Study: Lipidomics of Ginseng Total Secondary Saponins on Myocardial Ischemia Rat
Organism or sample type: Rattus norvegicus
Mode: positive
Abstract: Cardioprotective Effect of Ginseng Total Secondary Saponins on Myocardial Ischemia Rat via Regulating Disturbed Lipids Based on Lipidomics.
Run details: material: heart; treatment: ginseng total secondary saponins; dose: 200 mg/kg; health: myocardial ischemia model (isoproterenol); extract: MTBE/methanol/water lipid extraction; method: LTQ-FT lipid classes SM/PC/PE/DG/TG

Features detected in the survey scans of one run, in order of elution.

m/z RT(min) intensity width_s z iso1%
724.569 3.29 3.7e3 4 - -
702.496 3.73 2.1e3 20 - -
927.661 5.18 1.7e3 45 - -
558.421 5.35 1.8e3 7 - -
927.661 5.58 1.7e3 24 - -
809.620 5.96 2.2e3 9 - -
594.160 6.05 2.8e3 16 - -
720.223 6.16 4.2e3 15 - -
809.620 6.16 2.2e3 4 - -
927.661 6.40 4.4e3 5 - -
667.102 6.40 3.4e3 3 - -
590.237 6.62 2.2e3 7 - -
676.234 6.63 5.5e3 19 1 42
657.203 6.71 2.5e3 18 - -
684.213 6.71 1.9e3 10 - -
663.290 6.72 3.7e3 20 - -
468.308 6.76 3.7e3 5 - -
696.537 7.02 4.6e3 11 - -
638.310 7.10 3.0e3 9 - -
816.583 7.15 3.5e3 30 - -
619.285 7.20 4.4e3 4 - -
452.277 7.32 5.3e3 4 - -
496.303 7.87 5.4e3 6 - -
791.333 8.67 5.5e3 15 - -
527.296 8.72 4.9e3 8 - -
530.345 8.92 5.0e3 5 - -
574.386 8.93 3.6e3 6 - -
928.665 9.35 4.6e3 17 - -
810.625 9.40 4.1e3 5 - -
530.324 9.40 3.2e3 10 - -
827.438 9.47 5.0e3 14 - -
461.323 9.53 5.7e3 8 - -
705.268 9.75 4.0e3 34 - -
544.340 9.86 2.8e3 9 - -
827.438 9.88 3.1e3 12 - -
712.245 9.91 4.4e3 18 - -
712.194 9.93 3.6e3 20 - -
815.489 10.07 1.7e3 8 - -
810.625 10.17 4.9e3 15 - -
645.211 10.24 3.2e3 17 - -
